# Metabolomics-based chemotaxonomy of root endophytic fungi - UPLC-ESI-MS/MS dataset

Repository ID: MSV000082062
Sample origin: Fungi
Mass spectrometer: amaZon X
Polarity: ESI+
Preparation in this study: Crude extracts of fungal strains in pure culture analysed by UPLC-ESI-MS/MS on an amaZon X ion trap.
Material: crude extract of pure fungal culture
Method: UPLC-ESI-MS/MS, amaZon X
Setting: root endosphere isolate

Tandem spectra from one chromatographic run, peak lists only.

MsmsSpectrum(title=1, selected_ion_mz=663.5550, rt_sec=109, mz=[334.2656, 337.2257, 357.7101, 495.1359, 495.3507, 496.1932, 497.1474, 499.5249, 550.6031, 551.2776, 552.3031, 567.8423, 606.3986, 607.3024, 608.4343, 617.9671, 618.2216, 618.7914, 627.0400, 627.9259, 643.8904, 647.5217], intensity=[7.1, 7.8, 9.6, 12.8, 9.1, 25.1, 7.6, 6.7, 7.5, 86.2, 32.1, 7.1, 9.2, 100.0, 29.2, 10.1, 9.4, 8.9, 7.5, 6.6, 8.5, 6.7])

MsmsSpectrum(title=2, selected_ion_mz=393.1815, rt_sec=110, mz=[149.0115, 166.8911, 199.1046, 211.0804, 251.1463, 260.1802, 265.1692, 267.0587, 268.1013, 269.1962, 278.8448, 279.1049, 283.2588, 291.1057, 332.8183, 333.0984, 335.1783, 336.9682, 373.2768, 375.2628, 376.2424, 377.3687], intensity=[31.4, 17.5, 15.7, 11.6, 23.3, 14.0, 19.5, 11.8, 100.0, 24.6, 10.0, 17.2, 12.6, 9.5, 10.9, 12.1, 12.9, 10.3, 10.4, 21.6, 22.5, 15.1])

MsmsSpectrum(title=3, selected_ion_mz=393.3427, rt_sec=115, mz=[149.0521, 183.1650, 210.9661, 213.0327, 251.0794, 267.0749, 268.1345, 268.2853, 269.1418, 293.1221, 294.0276, 333.1562, 335.1294, 336.2277, 351.3594, 352.1522, 374.8565, 375.2829, 375.7050, 376.2904, 377.0480, 377.2872], intensity=[16.0, 16.8, 14.5, 15.6, 19.9, 44.9, 100.0, 28.0, 46.4, 14.2, 18.0, 25.1, 35.8, 15.1, 13.9, 14.2, 14.8, 28.4, 18.2, 55.4, 17.6, 37.7])

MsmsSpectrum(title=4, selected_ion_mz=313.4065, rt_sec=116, mz=[123.1073, 137.1464, 151.1256, 177.1299, 215.1002, 221.1155, 222.1784, 228.1154, 239.1976, 241.8656, 255.1791, 256.0542, 257.0217, 268.0854, 276.8969, 284.1319, 293.9146, 294.1689, 295.1273, 296.3671, 297.2203, 299.0532], intensity=[79.5, 35.5, 30.8, 22.6, 44.7, 20.7, 20.3, 29.8, 22.1, 21.5, 27.9, 24.5, 28.0, 26.4, 23.1, 53.4, 21.6, 37.0, 100.0, 25.3, 41.4, 25.4])

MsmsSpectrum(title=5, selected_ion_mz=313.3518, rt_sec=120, mz=[101.1087, 109.1145, 157.1438, 160.9042, 164.9594, 168.9016, 172.0278, 211.1116, 211.9256, 225.8344, 237.1476, 239.7936, 240.9907, 258.1788, 267.1970, 267.9279, 268.9600, 271.0826, 279.1736, 294.8871, 295.3098, 296.1399], intensity=[42.7, 64.6, 35.2, 36.2, 29.4, 35.4, 37.0, 61.1, 30.8, 27.4, 28.2, 31.2, 31.2, 31.5, 68.6, 30.6, 34.3, 62.8, 33.9, 100.0, 29.6, 82.3])

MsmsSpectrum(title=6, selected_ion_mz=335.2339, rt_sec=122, mz=[197.8670, 200.0658, 210.0454, 212.0363, 216.1442, 237.7413, 238.0284, 244.0504, 273.9967, 278.0038, 280.0877, 291.6788, 293.0379, 307.8030, 312.0533, 315.0128, 315.1975, 316.1250, 317.0376, 318.0036, 330.0768, 332.8619], intensity=[30.4, 35.6, 43.2, 64.2, 32.2, 28.4, 49.5, 41.2, 51.4, 38.1, 38.9, 28.8, 26.6, 42.5, 28.6, 56.5, 38.0, 77.7, 100.0, 46.8, 38.9, 35.2])

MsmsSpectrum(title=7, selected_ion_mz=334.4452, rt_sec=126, mz=[141.8968, 165.9545, 211.0370, 211.9902, 214.9600, 224.0845, 238.2454, 245.0347, 251.2106, 258.1199, 274.1469, 278.1766, 278.9601, 286.8403, 288.9694, 292.0002, 297.0260, 299.0766, 306.8387, 308.1465, 315.2326, 316.9025], intensity=[26.1, 29.3, 49.1, 47.6, 58.4, 26.8, 40.9, 48.0, 39.0, 27.8, 28.7, 41.6, 26.6, 36.5, 70.5, 45.3, 88.7, 30.3, 28.5, 35.4, 91.8, 100.0])

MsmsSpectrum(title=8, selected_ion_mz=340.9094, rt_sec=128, mz=[109.0776, 119.0531, 124.9640, 137.1468, 173.0528, 177.1034, 227.0527, 247.1780, 261.2960, 265.0141, 265.2563, 279.0439, 280.3344, 284.0217, 297.1693, 300.2408, 303.0533, 313.8342, 316.7406, 321.1729, 322.1127, 325.1480], intensity=[34.0, 33.9, 65.4, 56.9, 30.1, 77.8, 23.1, 22.3, 23.7, 64.4, 30.2, 32.6, 23.1, 32.1, 52.9, 37.5, 23.1, 27.3, 26.4, 32.9, 100.0, 33.6])

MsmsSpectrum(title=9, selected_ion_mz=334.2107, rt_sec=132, mz=[210.0847, 211.0555, 212.9910, 223.9707, 225.1371, 245.0589, 260.0220, 278.1443, 283.0824, 284.0719, 287.1598, 288.0046, 297.0914, 312.8985, 313.3025, 314.3425, 315.0809, 315.7419, 316.0780, 316.9360, 319.9593, 329.0235], intensity=[25.9, 16.2, 16.9, 19.7, 19.0, 19.5, 17.5, 25.4, 16.1, 19.6, 45.7, 26.3, 28.9, 42.4, 14.8, 82.2, 100.0, 14.7, 86.3, 45.8, 19.5, 19.3])

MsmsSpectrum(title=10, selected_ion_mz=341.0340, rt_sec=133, mz=[108.1154, 167.0845, 199.1085, 203.1782, 216.9594, 233.1789, 243.1714, 253.9595, 265.1870, 280.1782, 281.7735, 283.2405, 295.1412, 296.0779, 297.0755, 298.1109, 311.1039, 321.2418, 322.2272, 323.0900, 324.0073, 333.0537], intensity=[31.3, 40.6, 43.6, 49.4, 40.2, 49.9, 30.1, 32.4, 30.0, 29.5, 40.3, 39.3, 52.8, 34.6, 74.1, 42.0, 66.3, 52.1, 82.8, 100.0, 39.3, 41.5])

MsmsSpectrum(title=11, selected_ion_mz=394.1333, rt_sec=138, mz=[251.0683, 267.1642, 268.1460, 269.1237, 317.0775, 333.0974, 333.9736, 335.0778, 336.0693, 347.1238, 351.8143, 357.0347, 358.0398, 359.0503, 371.3241, 373.9828, 375.0653, 376.0154, 376.2453, 377.0567, 377.2447, 378.0569], intensity=[5.0, 18.4, 23.3, 12.4, 5.1, 8.8, 7.4, 8.5, 7.8, 4.5, 4.7, 6.5, 100.0, 34.0, 5.9, 5.0, 7.9, 37.3, 10.2, 33.5, 5.7, 8.3])

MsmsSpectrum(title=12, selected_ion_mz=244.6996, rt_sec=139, mz=[103.0832, 123.1074, 125.9593, 157.9282, 161.0220, 172.9413, 175.1472, 175.9907, 182.9276, 187.1469, 199.1967, 201.1214, 209.2671, 215.1829, 216.0530, 217.0640, 225.0214, 225.9279, 226.9686, 227.1326, 228.7464, 229.8656], intensity=[14.1, 21.2, 31.6, 18.4, 13.9, 16.3, 12.7, 14.1, 16.1, 40.6, 24.5, 100.0, 60.5, 90.8, 51.5, 34.4, 57.4, 11.6, 44.2, 20.7, 22.1, 19.2])

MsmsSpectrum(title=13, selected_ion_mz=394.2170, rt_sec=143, mz=[150.9992, 199.1156, 251.1671, 267.1389, 268.1110, 269.1169, 309.0685, 311.2845, 316.9344, 334.0103, 335.0560, 351.2120, 358.0397, 359.0699, 372.6673, 375.3288, 375.9386, 376.2165, 376.3935, 377.0771, 377.3577, 378.1175], intensity=[17.7, 18.7, 19.6, 66.6, 100.0, 32.0, 20.3, 18.0, 17.1, 21.8, 54.2, 22.1, 70.3, 38.1, 25.0, 23.4, 66.3, 34.7, 19.7, 43.7, 20.9, 17.1])

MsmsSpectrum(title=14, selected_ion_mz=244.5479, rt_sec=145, mz=[120.1148, 123.0627, 133.0972, 139.0529, 145.1156, 171.2094, 173.0643, 175.1782, 186.1889, 188.0843, 197.9902, 199.0654, 200.8342, 201.1790, 215.0539, 215.9900, 219.0222, 221.7411, 225.1197, 226.1138, 227.0483, 241.8652], intensity=[29.3, 100.0, 50.8, 16.2, 56.9, 25.5, 26.4, 25.9, 48.6, 25.2, 36.3, 85.5, 22.4, 13.2, 75.0, 71.4, 20.1, 29.2, 70.8, 32.7, 86.5, 22.6])

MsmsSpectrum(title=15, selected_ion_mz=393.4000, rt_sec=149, mz=[166.9814, 211.0917, 226.0218, 227.1467, 251.1244, 267.0803, 267.2748, 268.1173, 269.1528, 281.1307, 333.1152, 335.1246, 336.1741, 358.0539, 370.0274, 370.8254, 374.2359, 375.2868, 376.2872, 376.9942, 383.4597, 391.8411], intensity=[19.2, 35.7, 22.3, 23.2, 32.3, 23.2, 32.6, 100.0, 67.3, 32.2, 22.4, 49.8, 40.0, 68.7, 18.8, 23.2, 19.7, 52.7, 64.6, 27.6, 22.6, 21.2])

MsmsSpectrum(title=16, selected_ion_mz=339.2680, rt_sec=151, mz=[163.2090, 176.9957, 184.0644, 212.8971, 221.0528, 226.9597, 247.2074, 254.0199, 254.7892, 260.9905, 279.0150, 290.9593, 293.9721, 303.2173, 304.1746, 316.1155, 320.1516, 321.0542, 321.3245, 321.9302, 322.2567, 324.1465], intensity=[48.5, 67.7, 90.8, 32.8, 31.7, 31.9, 37.3, 68.8, 36.6, 57.2, 38.5, 48.5, 33.4, 79.6, 51.9, 41.5, 68.7, 100.0, 54.7, 57.1, 64.0, 54.5])

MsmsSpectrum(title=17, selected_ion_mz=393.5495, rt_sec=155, mz=[125.0846, 211.1639, 250.1659, 253.1186, 267.0604, 267.2758, 268.1335, 269.1077, 269.2737, 275.0221, 334.0184, 335.1310, 336.0278, 336.2158, 343.8969, 352.2244, 371.0722, 372.1468, 373.2290, 376.3576, 377.0680, 377.2268], intensity=[20.7, 19.3, 22.4, 24.8, 22.3, 27.2, 100.0, 42.8, 20.5, 25.5, 31.6, 76.4, 23.8, 35.8, 24.0, 30.3, 30.1, 29.7, 32.8, 59.1, 27.8, 20.7])

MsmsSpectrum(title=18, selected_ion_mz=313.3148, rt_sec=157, mz=[109.1153, 123.1126, 136.8344, 141.1508, 163.1782, 170.0217, 178.1729, 227.1392, 228.1174, 237.0784, 238.7731, 251.9596, 253.2072, 254.2713, 268.0506, 272.9141, 277.1279, 289.7405, 293.0556, 293.9586, 295.1183, 296.2278], intensity=[31.7, 31.2, 44.2, 33.7, 24.8, 42.7, 98.4, 71.7, 38.0, 33.8, 85.6, 32.5, 100.0, 31.4, 42.0, 26.7, 65.3, 22.6, 46.0, 30.6, 53.1, 86.8])

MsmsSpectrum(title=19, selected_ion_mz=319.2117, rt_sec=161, mz=[165.0218, 180.9650, 215.0861, 230.9974, 239.1092, 246.9906, 250.1116, 257.1107, 261.8655, 267.0412, 272.9815, 283.0851, 287.0534, 287.9905, 294.9931, 299.1595, 299.7404, 300.1470, 301.1076, 302.0274, 308.0233, 315.7096], intensity=[9.0, 7.6, 7.9, 14.2, 7.4, 10.4, 10.8, 13.0, 14.8, 7.5, 8.2, 69.1, 15.3, 7.1, 7.5, 29.9, 6.8, 17.5, 100.0, 15.0, 13.9, 7.9])

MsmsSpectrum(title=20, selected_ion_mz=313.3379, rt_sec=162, mz=[105.0519, 109.1381, 123.1048, 147.0552, 151.0842, 165.1541, 182.9965, 199.0218, 215.2094, 252.8968, 257.1532, 267.1407, 269.7405, 271.2944, 272.0468, 285.9281, 288.8076, 293.1971, 293.9979, 296.0287, 296.2146, 297.1580], intensity=[51.9, 36.6, 43.1, 52.6, 47.3, 31.5, 29.2, 27.0, 30.2, 31.2, 59.1, 91.2, 46.6, 44.3, 73.1, 52.8, 43.3, 64.6, 100.0, 40.6, 87.3, 57.1])

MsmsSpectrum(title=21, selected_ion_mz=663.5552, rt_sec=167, mz=[333.1781, 334.1577, 335.1285, 495.1868, 496.2136, 496.4929, 550.2278, 551.2662, 552.2272, 553.0488, 565.2509, 597.4908, 600.7408, 602.7216, 606.2101, 607.3002, 608.2347, 608.5084, 625.0875, 628.7114, 645.0286, 645.6513], intensity=[5.7, 5.9, 8.3, 28.6, 8.9, 7.0, 5.3, 90.4, 19.3, 6.0, 5.4, 5.8, 5.8, 8.3, 11.0, 100.0, 23.3, 5.1, 6.5, 9.9, 9.7, 7.1])

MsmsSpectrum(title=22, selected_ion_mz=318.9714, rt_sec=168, mz=[156.1721, 162.9904, 212.9879, 216.9594, 218.9281, 229.1338, 238.8029, 239.1191, 255.0299, 257.0413, 258.9766, 259.9907, 265.0623, 266.9594, 273.0529, 283.0388, 286.9907, 293.8969, 299.1061, 300.0755, 301.0520, 302.0603], intensity=[11.4, 11.1, 13.3, 22.4, 11.1, 19.8, 11.1, 13.0, 13.5, 13.8, 16.4, 13.9, 19.4, 13.0, 12.6, 79.9, 12.1, 18.8, 29.5, 14.2, 100.0, 31.5])

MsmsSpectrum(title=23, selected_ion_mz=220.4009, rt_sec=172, mz=[122.1135, 140.0850, 140.9126, 152.0123, 159.1468, 161.0579, 163.0208, 177.9577, 202.0500], intensity=[10.0, 40.8, 37.1, 2.9, 10.7, 59.4, 10.4, 5.9, 100.0])

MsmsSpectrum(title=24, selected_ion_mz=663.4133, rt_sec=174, mz=[294.8979, 335.0729, 336.1799, 479.1489, 495.1877, 496.2751, 497.2510, 507.9594, 531.5225, 551.3104, 552.1777, 552.3620, 570.8344, 576.6476, 607.3117, 608.3063, 609.0845, 617.0825, 644.1191, 646.8389, 647.3196, 659.2289], intensity=[7.6, 6.9, 8.9, 6.7, 15.5, 21.0, 10.8, 7.2, 7.9, 100.0, 9.9, 8.1, 5.9, 6.9, 71.0, 38.5, 7.6, 9.1, 14.1, 11.1, 8.6, 8.1])

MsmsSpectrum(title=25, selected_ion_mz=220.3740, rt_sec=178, mz=[121.0419, 131.1467, 159.1143, 161.0536, 163.1497, 177.1456, 177.8568, 178.1547, 195.9547, 201.1765, 202.1638, 218.7804], intensity=[14.4, 32.1, 5.4, 86.1, 22.3, 5.9, 22.2, 21.2, 22.9, 6.7, 100.0, 15.7])

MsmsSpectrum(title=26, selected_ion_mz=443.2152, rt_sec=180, mz=[154.0918, 228.0839, 245.0853, 283.0222, 294.0220, 310.2607, 317.1782, 370.3405, 391.0217, 405.4600, 407.4292, 410.4325, 412.9291, 415.1164, 416.0615, 423.3031, 424.0394, 426.1891, 427.0984, 428.2013, 434.2527, 434.8494], intensity=[21.6, 33.4, 100.0, 8.9, 10.1, 13.8, 13.8, 9.0, 12.5, 9.6, 11.0, 10.8, 8.0, 7.7, 10.5, 9.3, 10.3, 14.7, 13.7, 9.8, 10.9, 15.1])

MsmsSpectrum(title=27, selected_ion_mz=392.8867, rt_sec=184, mz=[149.0172, 166.9933, 189.1155, 251.1881, 253.0634, 260.8085, 267.1725, 268.1046, 269.9597, 279.0063, 281.0844, 291.2725, 321.2453, 322.3027, 328.1154, 335.0745, 347.1154, 369.7591, 373.0211, 377.2566, 377.8343, 382.3660], intensity=[60.9, 11.3, 12.1, 14.8, 9.2, 9.3, 26.8, 100.0, 8.9, 13.0, 8.9, 10.8, 16.9, 8.3, 11.1, 10.5, 8.2, 11.2, 13.1, 8.6, 12.2, 8.9])

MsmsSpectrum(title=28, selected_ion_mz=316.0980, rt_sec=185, mz=[102.0699, 123.1089, 146.1157, 184.2083, 219.0528, 231.0811, 237.0160, 239.1155, 250.9907, 263.0301, 266.9721, 269.0100, 273.0563, 293.2412, 296.2486, 296.9058, 297.0957, 298.0060, 298.2614, 299.0896, 304.9907, 308.9908], intensity=[100.0, 16.6, 10.3, 12.4, 7.3, 6.8, 5.0, 5.0, 6.3, 3.9, 5.2, 5.1, 4.6, 4.5, 21.0, 10.0, 16.1, 6.6, 8.1, 12.1, 5.4, 5.1])

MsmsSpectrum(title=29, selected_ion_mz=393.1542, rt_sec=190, mz=[148.9791, 223.2728, 227.2179, 237.0845, 241.0638, 251.1120, 262.0784, 267.1257, 268.1816, 269.1794, 278.9983, 280.0493, 334.0975, 335.1361, 352.1064, 362.9378, 371.3375, 373.2624, 375.3036, 376.0243, 376.2894, 377.2517], intensity=[34.4, 5.8, 6.0, 7.0, 13.7, 14.4, 13.9, 13.1, 100.0, 21.5, 11.8, 12.5, 6.2, 25.9, 9.5, 6.5, 6.1, 8.7, 8.8, 6.2, 15.0, 15.1])

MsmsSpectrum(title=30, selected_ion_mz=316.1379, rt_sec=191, mz=[109.0841, 184.1781, 186.9908, 216.1469, 237.9757, 239.0278, 242.9189, 248.9281, 255.0863, 256.9823, 257.1845, 259.1848, 272.8657, 279.0180, 287.1270, 295.0510, 296.2172, 296.3707, 297.0474, 297.9751, 299.0565, 312.3198], intensity=[19.5, 12.9, 20.5, 13.9, 21.9, 30.2, 12.8, 15.9, 33.1, 19.3, 21.6, 47.0, 17.0, 44.5, 20.2, 35.8, 24.6, 20.6, 100.0, 16.1, 70.0, 19.8])
